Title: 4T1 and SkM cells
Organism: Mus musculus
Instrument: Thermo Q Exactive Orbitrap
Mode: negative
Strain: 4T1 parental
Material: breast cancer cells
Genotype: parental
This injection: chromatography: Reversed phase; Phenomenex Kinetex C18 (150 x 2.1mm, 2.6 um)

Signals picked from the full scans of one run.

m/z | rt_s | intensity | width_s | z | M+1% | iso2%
642.813 | 41 | 7.6e4 | 2 | - | - | -
321.938 | 41 | 6.1e4 | 3 | - | - | -
104.034 | 41 | 3.8e4 | 2 | - | - | -
572.828 | 41 | 9.1e4 | 2 | - | - | -
528.884 | 41 | 8.1e4 | 2 | - | - | -
302.101 | 41 | 5.0e4 | 2 | - | - | -
82.953 | 41 | 9.3e4 | 4 | - | - | -
336.947 | 41 | 9.2e4 | 3 | - | - | -
628.797 | 41 | 6.8e4 | 2 | - | - | -
626.799 | 41 | 6.6e4 | 2 | - | - | -
710.800 | 41 | 6.2e4 | 2 | - | - | -
530.881 | 41 | 5.9e4 | 2 | - | - | -
336.909 | 41 | 5.6e4 | 5 | - | - | -
530.844 | 41 | 3.9e4 | 2 | - | - | -
538.831 | 41 | 3.3e4 | 1 | - | - | -
570.838 | 42 | 1.1e5 | 3 | - | - | -
650.844 | 42 | 1.0e5 | 3 | - | - | -
584.854 | 42 | 9.8e4 | 2 | - | - | -
404.897 | 42 | 9.0e4 | 4 | - | - | -
448.860 | 42 | 8.5e4 | 3 | - | - | -
404.935 | 42 | 8.4e4 | 3 | - | - | -
636.828 | 42 | 8.1e4 | 5 | - | - | -
638.825 | 42 | 8.1e4 | 3 | - | - | -
652.842 | 42 | 7.8e4 | 3 | - | - | -
416.954 | 42 | 7.0e4 | 3 | - | - | -
596.871 | 42 | 7.0e4 | 2 | - | - | -
484.941 | 42 | 6.8e4 | 3 | - | - | -
107.014 | 42 | 5.9e4 | 2 | - | - | -
664.860 | 42 | 5.6e4 | 3 | - | - | -
142.019 | 42 | 5.6e4 | 3 | - | - | -
606.818 | 42 | 5.4e4 | 3 | - | - | -
706.813 | 42 | 5.0e4 | 4 | - | - | -
323.029 | 42 | 4.9e4 | 1 | - | - | -
694.787 | 42 | 4.8e4 | 1 | - | - | -
708.804 | 42 | 4.6e4 | 2 | - | - | -
696.785 | 42 | 4.6e4 | 1 | - | - | -
516.827 | 42 | 4.4e4 | 5 | - | - | -
220.965 | 42 | 4.4e4 | 4 | - | - | -
88.039 | 42 | 3.9e4 | 2 | - | - | -
674.806 | 42 | 3.9e4 | 4 | - | - | -
598.830 | 42 | 3.8e4 | 2 | - | - | -
256.903 | 42 | 3.2e4 | 1 | - | - | -
114.055 | 42 | 3.2e4 | 2 | - | - | -
418.912 | 42 | 3.0e4 | 2 | - | - | -
241.932 | 42 | 2.6e4 | 3 | - | - | -
240.935 | 42 | 2.5e4 | 2 | - | - | -
472.922 | 42 | 7.9e4 | 3 | - | - | -
718.832 | 42 | 6.9e4 | 4 | - | - | -
154.061 | 42 | 6.2e4 | 3 | - | - | -
540.909 | 42 | 6.0e4 | 3 | - | - | -
552.928 | 42 | 5.4e4 | 3 | - | - | -
440.998 | 42 | 4.8e4 | 2 | - | - | -
732.849 | 42 | 4.5e4 | 3 | - | - | -
720.829 | 42 | 4.2e4 | 2 | - | - | -
786.819 | 42 | 4.2e4 | 3 | - | - | -
406.893 | 42 | 3.8e4 | 3 | - | - | -
350.945 | 42 | 2.1e4 | 2 | - | - | -
129.091 | 42 | 2.7e4 | 4 | - | - | -
314.948 | 42 | 2.4e4 | 3 | - | - | -
302.969 | 42 | 2.4e4 | 1 | - | - | -
676.846 | 43 | 6.1e4 | 4 | - | - | -
223.020 | 43 | 6.0e4 | 3 | - | - | -
620.916 | 43 | 5.3e4 | 3 | - | - | -
752.822 | 43 | 4.3e4 | 3 | - | - | -
542.869 | 43 | 4.0e4 | 3 | - | - | -
798.844 | 43 | 3.7e4 | 1 | - | - | -
121.039 | 43 | 3.3e4 | 10 | - | - | -
486.900 | 43 | 3.1e4 | 2 | - | - | -
68.994 | 43 | 2.5e4 | 2 | - | - | -
630.861 | 43 | 2.5e4 | 1 | - | - | -
554.886 | 43 | 2.3e4 | 3 | - | - | -
100.039 | 43 | 2.0e4 | 7 | - | - | -
698.933 | 43 | 1.0e5 | 2 | - | - | -
496.928 | 43 | 1.0e5 | 2 | - | - | -
472.884 | 43 | 7.7e4 | 5 | - | - | -
360.953 | 43 | 7.4e4 | 3 | - | - | -
404.917 | 43 | 7.1e4 | 4 | - | - | -
608.859 | 43 | 6.9e4 | 4 | - | - | -
472.905 | 43 | 5.6e4 | 4 | - | - | -
576.973 | 43 | 5.5e4 | 2 | - | - | -
170.990 | 43 | 5.5e4 | 4 | - | - | -
389.926 | 43 | 5.5e4 | 4 | - | - | -
288.953 | 43 | 5.3e4 | 4 | - | - | -
608.899 | 43 | 5.2e4 | 3 | - | - | -
706.888 | 43 | 5.2e4 | 2 | - | - | -
704.817 | 43 | 5.0e4 | 3 | - | - | -
508.985 | 43 | 5.0e4 | 2 | - | - | -
328.948 | 43 | 4.9e4 | 3 | - | - | -
178.957 | 43 | 4.5e4 | 5 | - | - | -
684.834 | 43 | 4.4e4 | 3 | - | - | -
676.887 | 43 | 4.1e4 | 2 | - | - | -
579.872 | 43 | 3.9e4 | 3 | - | - | -
540.892 | 43 | 3.9e4 | 3 | - | - | -
260.961 | 43 | 3.9e4 | 3 | - | - | -
373.011 | 43 | 3.7e4 | 3 | - | - | -
688.904 | 43 | 3.5e4 | 3 | - | - | -
622.874 | 43 | 3.4e4 | 1 | - | - | -
292.966 | 43 | 3.2e4 | 3 | - | - | -
772.803 | 43 | 3.1e4 | 3 | - | - | -
138.030 | 43 | 2.7e4 | 2 | - | - | -
215.009 | 43 | 2.7e4 | 8 | - | - | -
255.233 | 43 | 2.7e4 | 3 | - | - | -
539.916 | 43 | 2.4e4 | 2 | - | - | -
712.948 | 43 | 2.3e4 | 2 | - | - | -
123.055 | 43 | 2.2e4 | 9 | - | - | -
428.941 | 43 | 9.0e4 | 2 | - | - | -
742.877 | 43 | 8.7e4 | 2 | - | - | -
113.980 | 43 | 7.6e4 | 5 | - | - | -
766.920 | 43 | 6.4e4 | 1 | - | - | -
697.887 | 43 | 6.1e4 | 1 | - | - | -
699.881 | 43 | 5.7e4 | 2 | - | - | -
99.005 | 43 | 5.5e4 | 4 | - | - | -
694.865 | 43 | 5.4e4 | 2 | 1 | 59 | -
810.863 | 43 | 5.1e4 | 2 | - | - | -
760.861 | 43 | 5.0e4 | 2 | - | - | -
726.867 | 43 | 4.9e4 | 2 | - | - | -
665.887 | 43 | 4.9e4 | 2 | - | - | -
864.833 | 43 | 4.8e4 | 2 | - | - | -
626.878 | 43 | 4.2e4 | 2 | - | - | -
644.961 | 43 | 4.2e4 | 2 | - | - | -
801.861 | 43 | 3.4e4 | 2 | - | - | -
464.922 | 43 | 3.3e4 | 2 | - | - | -
722.856 | 43 | 2.9e4 | 2 | - | - | -
396.935 | 43 | 2.9e4 | 2 | - | - | -
654.868 | 43 | 2.8e4 | 2 | - | - | -
762.851 | 43 | 2.4e4 | 2 | - | - | -
806.877 | 44 | 9.7e4 | 2 | - | - | -
796.848 | 44 | 8.6e4 | 3 | - | - | -
754.863 | 44 | 8.3e4 | 2 | - | - | -
792.862 | 44 | 8.1e4 | 2 | - | - | -
632.903 | 44 | 8.0e4 | 2 | - | - | -
820.892 | 44 | 6.7e4 | 2 | - | - | -
700.890 | 44 | 6.2e4 | 2 | - | - | -
704.896 | 44 | 5.5e4 | 1 | - | - | -
663.895 | 44 | 5.1e4 | 1 | - | - | -
624.886 | 44 | 5.0e4 | 2 | - | - | -
733.876 | 44 | 4.6e4 | 1 | - | - | -
631.892 | 44 | 4.0e4 | 2 | - | - | -
768.877 | 44 | 4.0e4 | 1 | - | - | -
356.941 | 44 | 3.5e4 | 3 | - | - | -
610.857 | 44 | 3.1e4 | 3 | - | - | -
828.845 | 44 | 3.1e4 | 1 | - | - | -
238.978 | 44 | 3.1e4 | 1 | - | - | -
651.872 | 44 | 3.0e4 | 1 | - | - | -
687.857 | 44 | 3.0e4 | 2 | - | - | -
636.908 | 44 | 2.8e4 | 1 | - | - | -
830.837 | 44 | 2.6e4 | 2 | - | - | -
120.056 | 44 | 2.5e4 | 7 | - | - | -
740.847 | 44 | 7.5e4 | 2 | - | - | -
540.872 | 44 | 7.2e4 | 4 | - | - | -
450.907 | 44 | 6.0e4 | 3 | - | - | -
782.833 | 44 | 5.5e4 | 2 | - | - | -
822.851 | 44 | 4.5e4 | 2 | - | - | -
629.900 | 44 | 4.1e4 | 2 | - | - | -
874.865 | 44 | 3.9e4 | 1 | - | - | -
518.895 | 44 | 3.4e4 | 2 | - | - | -
812.819 | 44 | 3.1e4 | 2 | - | - | -
586.881 | 44 | 3.0e4 | 2 | - | - | -
685.865 | 44 | 3.0e4 | 2 | - | - | -
653.865 | 44 | 2.8e4 | 1 | - | - | -
721.852 | 44 | 2.5e4 | 1 | - | - | -
65.013 | 44 | 2.4e4 | 3 | - | - | -
210.962 | 44 | 2.2e4 | 2 | - | - | -
662.830 | 44 | 9.3e4 | 2 | - | - | -
69.008 | 44 | 9.0e4 | 8 | - | - | -
300.932 | 44 | 9.0e4 | 5 | - | - | -
304.904 | 44 | 9.0e4 | 5 | - | - | -
526.876 | 44 | 8.1e4 | 3 | - | - | -
382.920 | 44 | 7.7e4 | 3 | - | - | -
196.946 | 44 | 7.7e4 | 4 | - | - | -
460.866 | 44 | 7.6e4 | 2 | - | - | -
207.105 | 44 | 6.8e4 | 5 | - | - | -
224.963 | 44 | 6.1e4 | 3 | - | - | -
730.816 | 44 | 5.9e4 | 3 | - | - | -
324.891 | 44 | 5.8e4 | 3 | - | - | -
392.878 | 44 | 5.7e4 | 2 | - | - | -
338.888 | 44 | 5.0e4 | 4 | - | - | -
528.853 | 44 | 4.5e4 | 4 | - | - | -
664.828 | 44 | 4.5e4 | 2 | - | - | -
151.995 | 44 | 4.4e4 | 6 | - | - | -
584.815 | 44 | 4.2e4 | 5 | - | - | -
596.841 | 44 | 4.0e4 | 3 | - | - | -
142.995 | 44 | 4.0e4 | 6 | - | - | -
270.901 | 44 | 3.9e4 | 6 | - | - | -
100.984 | 44 | 3.7e4 | 7 | - | - | -
157.122 | 44 | 3.7e4 | 4 | - | - | -
290.935 | 44 | 3.7e4 | 3 | - | - | -
282.021 | 44 | 3.7e4 | 3 | - | - | -
372.891 | 44 | 3.4e4 | 3 | - | - | -
348.896 | 44 | 3.3e4 | 2 | - | - | -
416.883 | 44 | 3.0e4 | 2 | - | - | -
484.871 | 44 | 3.0e4 | 1 | - | - | -
552.859 | 44 | 2.7e4 | 2 | - | - | -
164.046 | 44 | 2.6e4 | 7 | - | - | -
223.978 | 44 | 2.3e4 | 2 | - | - | -
291.966 | 44 | 2.2e4 | 2 | - | - | -
440.878 | 44 | 2.1e4 | 2 | - | - | -
302.534 | 45 | 1.0e5 | 3 | - | - | -
155.990 | 45 | 9.0e4 | 5 | - | - | -
254.906 | 45 | 8.6e4 | 6 | - | - | -
